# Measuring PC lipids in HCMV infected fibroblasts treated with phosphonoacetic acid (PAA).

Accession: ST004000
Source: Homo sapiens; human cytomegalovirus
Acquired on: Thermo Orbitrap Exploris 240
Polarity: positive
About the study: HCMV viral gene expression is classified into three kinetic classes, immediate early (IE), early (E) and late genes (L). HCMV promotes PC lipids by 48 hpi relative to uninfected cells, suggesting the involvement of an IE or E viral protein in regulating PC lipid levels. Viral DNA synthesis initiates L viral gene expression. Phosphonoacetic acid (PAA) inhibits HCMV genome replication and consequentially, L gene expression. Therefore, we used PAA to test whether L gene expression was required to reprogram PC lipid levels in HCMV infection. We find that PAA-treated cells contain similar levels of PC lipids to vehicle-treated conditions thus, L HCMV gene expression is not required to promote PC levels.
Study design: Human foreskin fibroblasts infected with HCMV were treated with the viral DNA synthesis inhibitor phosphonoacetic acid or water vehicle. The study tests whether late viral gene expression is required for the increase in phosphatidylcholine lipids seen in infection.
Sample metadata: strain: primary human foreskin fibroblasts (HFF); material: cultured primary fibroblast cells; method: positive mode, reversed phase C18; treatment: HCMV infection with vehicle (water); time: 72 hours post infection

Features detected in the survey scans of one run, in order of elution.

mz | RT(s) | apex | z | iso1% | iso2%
576.5712 | 502 | 7.2e5 | 1 | 29 | -
1022.7469 | 502 | 5.2e5 | 1 | 48 | -
614.5350 | 502 | 4.2e5 | 1 | 43 | -
836.1686 | 502 | 4.2e5 | - | - | -
688.6081 | 502 | 3.6e5 | - | - | -
730.6552 | 502 | 3.5e5 | - | - | -
698.6295 | 502 | 3.2e5 | - | - | -
772.7018 | 502 | 2.3e5 | - | - | -
656.5830 | 502 | 2.3e5 | - | - | -
893.6247 | 502 | 2.2e5 | - | - | -
490.3890 | 502 | 2.0e5 | - | - | -
616.5637 | 502 | 2.0e5 | - | - | -
596.6087 | 502 | 1.9e5 | - | - | -
806.6059 | 503 | 6.7e5 | 1 | 47 | -
830.7067 | 503 | 4.6e5 | - | - | -
890.6633 | 503 | 3.1e5 | 1 | 53 | -
903.6538 | 503 | 2.7e5 | 1 | 87 | -
693.5640 | 503 | 2.5e5 | - | - | -
670.5974 | 503 | 1.7e5 | - | - | -
955.6170 | 503 | 1.5e5 | - | - | -
785.6520 | 503 | 1.2e5 | - | - | -
918.5424 | 503 | 1.1e5 | - | - | -
812.6984 | 504 | 8.0e5 | - | - | -
828.6472 | 504 | 7.9e5 | 1 | 49 | 19
834.6794 | 504 | 7.1e5 | - | - | -
811.6665 | 504 | 3.8e5 | - | - | -
871.7702 | 504 | 3.1e5 | - | - | -
862.6301 | 504 | 2.7e5 | - | - | -
780.6707 | 504 | 1.5e5 | - | - | -
564.4257 | 504 | 1.4e5 | - | - | -
998.6059 | 504 | 1.1e5 | - | - | -
550.4101 | 504 | 9.3e4 | - | - | -
313.2737 | 505 | 6.3e5 | - | - | -
899.8019 | 505 | 3.7e5 | 1 | 63 | -
920.6427 | 505 | 3.3e5 | 1 | 54 | -
532.3397 | 505 | 2.2e5 | - | - | -
686.2015 | 505 | 2.0e5 | 1 | 34 | -
778.5535 | 505 | 1.6e5 | - | - | -
624.5557 | 505 | 1.1e5 | - | - | -
779.5926 | 505 | 1.1e5 | - | - | -
1029.5998 | 505 | 1.0e5 | - | - | -
577.4207 | 505 | 8.9e4 | - | - | -
656.6187 | 506 | 8.6e5 | 1 | 46 | -
607.4696 | 506 | 5.6e5 | 1 | 31 | -
722.7209 | 506 | 4.6e5 | 1 | 30 | -
822.5986 | 506 | 3.8e5 | 1 | 52 | -
693.6865 | 506 | 3.4e5 | 1 | 63 | -
664.6343 | 506 | 1.5e5 | - | - | -
1056.6200 | 506 | 1.4e5 | - | - | -
1243.5896 | 506 | 1.3e5 | - | - | -
888.6461 | 506 | 1.2e5 | - | - | -
642.5794 | 507 | 6.9e5 | 1 | 34 | -
824.6971 | 507 | 6.5e5 | 1 | 54 | -
707.7019 | 507 | 5.5e5 | 1 | 46 | -
679.6705 | 507 | 3.4e5 | 1 | 44 | -
776.6437 | 507 | 3.2e5 | - | - | -
981.7719 | 507 | 2.7e5 | - | - | -
834.5236 | 507 | 1.3e5 | - | - | -
686.4392 | 507 | 9.6e4 | - | - | -
439.4620 | 507 | 9.4e4 | - | - | -
846.6794 | 508 | 4.7e5 | 1 | 72 | 18
835.2396 | 508 | 1.3e5 | - | - | -
721.7182 | 509 | 8.1e5 | - | - | -
610.6243 | 509 | 2.0e5 | - | - | -
827.5736 | 509 | 1.2e5 | - | - | -
482.4049 | 509 | 8.6e4 | - | - | -
567.5727 | 509 | 8.0e4 | - | - | -
804.5862 | 510 | 7.9e5 | 1 | 36 | -
861.6821 | 510 | 1.8e5 | - | - | -
962.5451 | 511 | 1.4e5 | - | - | -
236.1725 | 511 | 9.6e4 | - | - | -
779.5556 | 511 | 8.7e4 | - | - | -
633.4852 | 512 | 6.9e5 | 1 | 44 | -
339.2893 | 512 | 3.8e5 | - | - | -
1186.8156 | 512 | 3.4e5 | - | - | -
1007.7879 | 512 | 3.0e5 | 1 | 67 | -
1164.8337 | 512 | 2.3e5 | 1 | 69 | -
639.5665 | 512 | 2.0e5 | - | - | -
312.3261 | 512 | 1.3e5 | - | - | -
726.5025 | 512 | 1.2e5 | - | - | -
678.6031 | 512 | 1.2e5 | - | - | -
732.5896 | 512 | 9.2e4 | - | - | -
453.3663 | 512 | 9.2e4 | - | - | -
562.4018 | 512 | 8.0e4 | - | - | -
577.5187 | 513 | 6.5e5 | 1 | 50 | -
850.6341 | 513 | 3.6e5 | - | - | -
823.6669 | 513 | 3.1e5 | - | - | -
838.6828 | 513 | 2.1e5 | - | - | -
642.5460 | 513 | 1.2e5 | - | - | -
283.2630 | 513 | 1.1e5 | - | - | -
855.6657 | 513 | 1.0e5 | - | - | -
362.9262 | 513 | 1.0e5 | - | - | -
787.6365 | 513 | 9.5e4 | - | - | -
754.5724 | 513 | 8.2e4 | - | - | -
546.4521 | 513 | 6.7e4 | - | - | -
690.6507 | 514 | 6.9e5 | 1 | 56 | -
684.5696 | 514 | 6.1e5 | 1 | 39 | -
808.6209 | 514 | 4.6e5 | 1 | 43 | -
1058.8719 | 514 | 3.6e5 | 1 | 95 | -
848.6524 | 514 | 2.6e5 | 1 | 52 | -
201.2043 | 514 | 1.0e5 | - | - | -
566.8882 | 514 | 9.0e4 | - | - | -
549.2411 | 514 | 8.8e4 | - | - | -
612.1823 | 514 | 7.8e4 | - | - | -
907.2594 | 515 | 9.6e4 | - | - | -
623.5010 | 516 | 1.5e5 | - | - | -
532.3995 | 516 | 1.3e5 | - | - | -
849.6838 | 516 | 1.1e5 | - | - | -
660.6133 | 516 | 1.0e5 | - | - | -
762.6331 | 516 | 8.1e4 | - | - | -
826.6314 | 517 | 4.6e5 | - | - | -
780.5892 | 517 | 4.6e5 | 1 | 50 | -
666.6390 | 517 | 3.7e5 | 1 | 46 | -
618.5455 | 517 | 2.8e5 | 1 | 50 | -
608.5976 | 517 | 2.5e5 | - | - | -
361.2739 | 517 | 1.9e5 | - | - | -
802.5701 | 517 | 1.7e5 | 1 | 63 | -
489.3131 | 517 | 1.3e5 | - | - | -
799.6690 | 517 | 1.2e5 | - | - | -
844.6069 | 517 | 1.1e5 | - | - | -
244.2271 | 517 | 9.7e4 | - | - | -
694.6345 | 518 | 7.7e5 | 1 | 38 | -
970.6537 | 518 | 7.3e5 | 1 | 72 | -
856.7352 | 518 | 5.1e5 | - | - | -
632.6338 | 518 | 4.8e5 | 1 | 38 | -
1224.9560 | 518 | 4.7e5 | 1 | 62 | -
708.6497 | 518 | 4.5e5 | 1 | 51 | -
902.6674 | 518 | 2.0e5 | - | - | -
686.5714 | 518 | 2.0e5 | - | - | -
665.5822 | 518 | 1.8e5 | - | - | -
919.6569 | 518 | 1.2e5 | - | - | -
775.6081 | 518 | 9.6e4 | - | - | -
643.5272 | 519 | 7.5e5 | 1 | 47 | 11
650.6442 | 519 | 3.7e5 | - | - | -
854.6624 | 519 | 2.8e5 | - | - | -
698.2548 | 519 | 2.5e5 | 1 | 61 | -
721.7181 | 520 | 4.9e5 | 1 | 60 | -
603.5349 | 520 | 3.2e5 | - | - | -
693.6859 | 520 | 2.7e5 | - | - | -
708.7039 | 520 | 2.1e5 | - | - | -
659.5010 | 520 | 2.0e5 | 1 | 51 | -
678.6499 | 520 | 1.9e5 | - | - | -
830.6024 | 520 | 1.2e5 | - | - | -
876.6683 | 521 | 5.9e5 | 1 | 40 | -
897.7868 | 521 | 5.2e5 | 1 | 50 | -
939.8335 | 521 | 5.2e5 | 1 | 74 | -
656.5955 | 521 | 4.7e5 | 1 | 58 | -
874.6530 | 521 | 4.6e5 | - | - | -
820.7021 | 521 | 3.3e5 | 1 | 48 | -
732.6494 | 521 | 2.8e5 | 1 | 58 | -
911.8027 | 521 | 2.7e5 | 1 | 59 | -
615.5796 | 521 | 2.0e5 | - | - | -
683.5009 | 521 | 1.9e5 | - | - | -
600.5556 | 521 | 1.8e5 | - | - | -
926.8215 | 521 | 1.8e5 | - | - | -
716.6399 | 521 | 1.2e5 | - | - | -
1046.8734 | 521 | 1.2e5 | - | - | -
248.0255 | 521 | 1.1e5 | - | - | -
640.6619 | 521 | 9.8e4 | - | - | -
784.6212 | 522 | 6.9e5 | 1 | 49 | 29
746.6656 | 522 | 6.5e5 | 1 | 48 | -
704.6185 | 522 | 5.8e5 | 1 | 48 | -
667.5271 | 522 | 5.6e5 | 1 | 41 | -
730.6131 | 522 | 3.5e5 | - | - | -
718.6341 | 522 | 3.3e5 | - | - | -
684.6501 | 522 | 3.0e5 | 1 | 46 | -
565.5189 | 522 | 2.7e5 | - | - | -
644.5612 | 522 | 2.7e5 | - | - | -
719.6374 | 522 | 2.6e5 | - | - | -
642.6030 | 522 | 1.8e5 | - | - | -
605.5114 | 522 | 1.6e5 | - | - | -
896.6366 | 522 | 1.5e5 | - | - | -
828.5848 | 522 | 1.3e5 | - | - | -
649.5163 | 522 | 1.3e5 | - | - | -
762.5284 | 522 | 1.2e5 | - | - | -
341.3052 | 522 | 1.1e5 | - | - | -
728.6554 | 522 | 1.1e5 | - | - | -
672.6288 | 523 | 3.1e5 | 1 | 50 | -
806.6035 | 523 | 2.5e5 | 1 | 50 | -
686.6087 | 523 | 1.6e5 | - | - | -
971.6404 | 523 | 1.3e5 | - | - | -
818.5902 | 523 | 9.9e4 | - | - | -
627.5352 | 523 | 7.0e4 | - | - | -
590.5507 | 524 | 1.7e5 | - | - | -
289.2097 | 524 | 1.2e5 | - | - | -
277.1798 | 524 | 1.0e5 | - | - | -
892.6794 | 525 | 5.4e5 | 1 | 55 | -
548.5037 | 525 | 4.7e5 | 1 | 36 | -
1002.7815 | 525 | 3.1e5 | - | - | -
851.6719 | 525 | 2.1e5 | - | - | -
632.5974 | 525 | 1.1e5 | - | - | -
217.1071 | 525 | 9.9e4 | - | - | -
274.2741 | 525 | 8.1e4 | - | - | -
835.6664 | 525 | 2.8e5 | - | - | -
1024.7635 | 525 | 2.1e5 | - | - | -
626.5718 | 525 | 1.5e5 | - | - | -
689.5872 | 525 | 9.7e4 | - | - | -
712.4862 | 525 | 9.4e4 | - | - | -
536.1651 | 525 | 8.5e4 | - | - | -
814.7140 | 526 | 7.6e5 | - | - | -
660.6303 | 526 | 4.8e5 | 1 | 42 | -
706.6127 | 526 | 3.1e5 | 1 | 37 | -
873.7866 | 526 | 1.6e5 | - | - | -
1110.6357 | 526 | 1.5e5 | - | - | -
887.8026 | 526 | 1.1e5 | - | - | -
858.6356 | 526 | 7.9e4 | - | - | -
809.5885 | 526 | 7.2e4 | - | - | -
836.6960 | 527 | 8.4e5 | - | - | -
868.6788 | 527 | 7.9e5 | 1 | 55 | -
826.6676 | 527 | 6.1e5 | 1 | 44 | -
824.6140 | 527 | 2.7e5 | 1 | 59 | -
915.8339 | 527 | 2.3e5 | - | - | -
642.6187 | 527 | 2.2e5 | - | - | -
875.6561 | 527 | 2.0e5 | - | - | -
761.7492 | 527 | 1.4e5 | - | - | -
838.1828 | 527 | 1.2e5 | - | - | -
842.5901 | 527 | 8.8e4 | - | - | -
701.4093 | 527 | 8.4e4 | - | - | -
1070.7573 | 527 | 7.5e4 | - | - | -
901.6719 | 528 | 1.4e5 | - | - | -
226.1995 | 528 | 1.0e5 | - | - | -
856.6189 | 528 | 9.6e4 | - | - | -
785.5917 | 528 | 8.5e4 | - | - | -
812.6475 | 528 | 7.7e4 | - | - | -
716.6396 | 529 | 8.5e5 | 1 | 43 | -
973.6561 | 529 | 8.4e5 | 1 | 55 | 22
800.7336 | 529 | 6.7e5 | 1 | 55 | -
834.6382 | 529 | 3.5e5 | - | - | -
786.7178 | 529 | 3.1e5 | 1 | 57 | -
1109.6314 | 529 | 2.8e5 | - | - | -
681.6023 | 529 | 2.5e5 | - | - | -
922.6581 | 529 | 2.1e5 | 1 | 62 | -
682.6071 | 529 | 1.9e5 | - | - | -
737.5700 | 529 | 1.8e5 | - | - | -
1245.6068 | 529 | 1.4e5 | 1 | 59 | -
999.6729 | 529 | 1.3e5 | - | - | -
880.6764 | 529 | 1.3e5 | - | - | -
1058.6352 | 529 | 1.1e5 | - | - | -
918.6172 | 529 | 8.8e4 | - | - | -
681.6863 | 530 | 7.4e5 | 1 | 45 | -
695.7019 | 530 | 7.3e5 | 1 | 64 | -
758.6869 | 530 | 5.7e5 | 1 | 68 | -
666.6511 | 530 | 4.7e5 | - | - | -
772.7030 | 530 | 3.7e5 | 1 | 55 | -
660.5690 | 530 | 3.4e5 | 1 | 35 | -
853.6541 | 530 | 3.1e5 | - | - | -
1034.8715 | 530 | 3.0e5 | 1 | 85 | -
863.6971 | 530 | 3.0e5 | 1 | 59 | -
905.6692 | 530 | 1.8e5 | - | - | -
927.8333 | 530 | 1.6e5 | - | - | -
897.6388 | 530 | 1.3e5 | - | - | -
560.4306 | 530 | 1.2e5 | - | - | -
1031.6154 | 530 | 1.1e5 | - | - | -
240.2322 | 530 | 9.8e4 | - | - | -
935.6492 | 530 | 9.6e4 | - | - | -
526.4310 | 530 | 8.6e4 | - | - | -
848.6948 | 531 | 6.5e5 | 1 | 53 | -
826.7129 | 531 | 5.7e5 | 1 | 56 | -
850.6298 | 531 | 4.0e5 | 1 | 45 | -
642.5663 | 531 | 3.0e5 | - | - | -
726.6607 | 531 | 1.4e5 | - | - | -
555.5346 | 532 | 2.5e5 | - | - | -
810.6368 | 532 | 2.3e5 | 1 | 60 | -
918.6941 | 532 | 1.7e5 | 1 | 91 | -
419.3157 | 532 | 1.4e5 | - | - | -
355.0699 | 532 | 1.1e5 | - | - | -
1296.2505 | 533 | 7.4e5 | 1 | 106 | -
763.7288 | 533 | 5.5e5 | 1 | 46 | -
806.5855 | 533 | 3.0e5 | 1 | 65 | -
612.6083 | 533 | 1.8e5 | - | - | -
777.6553 | 533 | 1.1e5 | - | - | -
592.4572 | 533 | 9.6e4 | - | - | -
712.6450 | 534 | 1.8e5 | - | - | -
820.5214 | 534 | 1.6e5 | - | - | -
613.6106 | 534 | 1.4e5 | - | - | -
590.4775 | 534 | 1.1e5 | - | - | -
856.6790 | 535 | 1.7e5 | - | - | -
544.4358 | 535 | 1.6e5 | - | - | -
425.4463 | 535 | 1.5e5 | - | - | -
221.1172 | 535 | 1.1e5 | - | - | -
727.5045 | 535 | 7.4e4 | - | - | -
755.5019 | 536 | 7.1e5 | 1 | 40 | -
597.5452 | 536 | 6.4e5 | 1 | 38 | -
642.5883 | 536 | 3.3e5 | - | - | -
677.4854 | 536 | 2.5e5 | - | - | -
282.2216 | 536 | 1.4e5 | - | - | -
248.0255 | 536 | 1.2e5 | - | - | -
703.5741 | 536 | 9.7e4 | - | - | -
852.6474 | 537 | 3.1e5 | - | - | -
283.2631 | 537 | 1.5e5 | - | - | -
447.3468 | 537 | 1.3e5 | - | - | -
423.3263 | 537 | 1.2e5 | - | - | -
682.4865 | 537 | 9.7e4 | - | - | -
563.5397 | 538 | 2.6e5 | - | - | -
646.5758 | 538 | 1.1e5 | - | - | -
669.5426 | 539 | 4.7e5 | 1 | 45 | -
706.6346 | 539 | 4.3e5 | - | - | -
894.6943 | 539 | 3.8e5 | 1 | 66 | -
707.6375 | 539 | 3.2e5 | - | - | -
606.6179 | 539 | 3.2e5 | - | - | -
734.6653 | 539 | 2.2e5 | - | - | -
603.5326 | 539 | 2.0e5 | - | - | -
735.6702 | 539 | 1.9e5 | - | - | -
682.6706 | 539 | 1.6e5 | - | - | -
431.2378 | 539 | 1.3e5 | - | - | -
851.6708 | 539 | 9.2e4 | - | - | -
876.6853 | 539 | 8.7e4 | - | - | -
610.6245 | 539 | 8.1e4 | - | - | -
804.6043 | 539 | 7.9e4 | - | - | -
696.6501 | 540 | 6.4e5 | 1 | 48 | -
710.6655 | 540 | 5.3e5 | 1 | 51 | -
748.6813 | 540 | 3.9e5 | 1 | 63 | -
661.5163 | 540 | 3.4e5 | 1 | 39 | -
761.7496 | 540 | 2.9e5 | 1 | 67 | -
668.6543 | 540 | 2.5e5 | - | - | -
720.6499 | 540 | 2.5e5 | 1 | 47 | -
339.2892 | 540 | 2.3e5 | - | - | -
878.6648 | 540 | 2.2e5 | - | - | -
1035.8202 | 540 | 1.2e5 | - | - | -
549.2408 | 540 | 9.1e4 | - | - | -
706.5380 | 540 | 8.4e4 | - | - | -
656.6360 | 541 | 6.2e5 | 1 | 41 | -
775.7652 | 541 | 5.6e5 | 1 | 57 | -
696.6261 | 541 | 5.1e5 | 1 | 48 | -
605.5500 | 541 | 4.3e5 | 1 | 38 | -
733.7181 | 541 | 2.5e5 | 1 | 46 | -
747.7337 | 541 | 2.2e5 | 1 | 54 | -
779.5928 | 541 | 8.3e4 | - | - | -
690.6380 | 541 | 7.7e4 | - | - | -
774.6967 | 542 | 1.0e5 | - | - | -
733.6534 | 542 | 6.8e4 | - | - | -
802.6675 | 543 | 4.6e5 | 1 | 48 | -
633.6372 | 543 | 3.0e5 | - | - | -
829.7158 | 543 | 2.9e5 | 1 | 53 | 23
786.6367 | 543 | 2.9e5 | 1 | 52 | -
690.6032 | 543 | 2.7e5 | 1 | 47 | -
733.7543 | 543 | 2.2e5 | - | - | -
752.7681 | 543 | 2.2e5 | - | - | -
719.7389 | 543 | 1.6e5 | 1 | 46 | -
746.6654 | 543 | 6.5e4 | - | - | -
723.7336 | 544 | 5.6e5 | 1 | 60 | -
658.6104 | 544 | 5.4e5 | 1 | 46 | 29
709.7178 | 544 | 4.5e5 | 1 | 45 | -
941.8488 | 544 | 3.4e5 | 1 | 69 | -
672.6261 | 544 | 3.2e5 | 1 | 52 | -
899.8022 | 544 | 2.9e5 | - | - | -
927.8342 | 544 | 1.9e5 | - | - | -
822.7182 | 544 | 1.8e5 | - | - | -
913.8175 | 544 | 1.8e5 | 1 | 85 | -
772.2738 | 544 | 1.5e5 | - | - | -
808.6193 | 544 | 1.3e5 | - | - | -
566.8882 | 544 | 1.1e5 | - | - | -
708.4939 | 544 | 9.3e4 | - | - | -
453.3666 | 544 | 8.3e4 | - | - | -
674.5851 | 544 | 6.8e4 | - | - | -
844.6788 | 545 | 6.0e5 | 1 | 64 | -
695.7021 | 545 | 2.5e5 | - | - | -
680.6659 | 545 | 1.6e5 | - | - | -
439.4619 | 545 | 9.0e4 | - | - | -
770.6059 | 545 | 7.6e4 | - | - | -
841.6511 | 545 | 7.3e4 | - | - | -
774.6015 | 545 | 6.5e4 | - | - | -
646.5767 | 546 | 1.3e5 | - | - | -
893.6803 | 546 | 1.2e5 | - | - | -
607.5659 | 546 | 1.1e5 | - | - | -
759.5729 | 546 | 9.2e4 | - | - | -
644.6337 | 547 | 4.2e5 | 1 | 60 | -
763.7651 | 547 | 3.5e5 | 1 | 58 | -
708.6282 | 547 | 1.1e5 | - | - | -
888.7265 | 547 | 1.1e5 | - | - | -
912.7070 | 547 | 8.7e4 | - | - | -
634.8754 | 547 | 7.9e4 | - | - | -
666.6029 | 548 | 5.5e5 | 1 | 35 | -
852.6835 | 548 | 4.0e5 | - | - | -
684.6269 | 548 | 3.6e5 | 1 | 51 | -
828.6830 | 548 | 3.5e5 | 1 | 46 | -
812.6520 | 548 | 2.8e5 | 1 | 53 | -
671.5585 | 548 | 2.3e5 | 1 | 41 | -
750.6972 | 548 | 2.3e5 | 1 | 53 | -
722.6660 | 548 | 1.5e5 | 1 | 62 | -
562.4017 | 548 | 1.2e5 | - | - | -
496.4201 | 548 | 7.6e4 | - | - | -
631.5656 | 548 | 7.3e4 | - | - | -
424.8969 | 548 | 7.2e4 | - | - | -
438.3786 | 548 | 6.8e4 | - | - | -
687.5325 | 548 | 6.7e4 | - | - | -
708.6504 | 549 | 2.4e5 | 1 | 58 | -
736.6809 | 549 | 1.2e5 | 1 | 43 | -
678.6026 | 549 | 1.0e5 | - | - | -
446.8876 | 549 | 1.0e5 | - | - | -
526.4308 | 549 | 9.4e4 | - | - | -
312.3260 | 549 | 8.0e4 | - | - | -
814.5577 | 549 | 6.9e4 | - | - | -
593.5500 | 550 | 6.5e5 | 1 | 32 | -
628.5870 | 550 | 4.9e5 | 1 | 35 | -
633.5426 | 550 | 4.9e5 | 1 | 43 | -
712.6814 | 550 | 4.7e5 | 1 | 54 | -
670.6341 | 550 | 4.6e5 | 1 | 63 | -
684.6503 | 550 | 3.4e5 | - | - | -
722.7491 | 550 | 9.5e4 | - | - | -
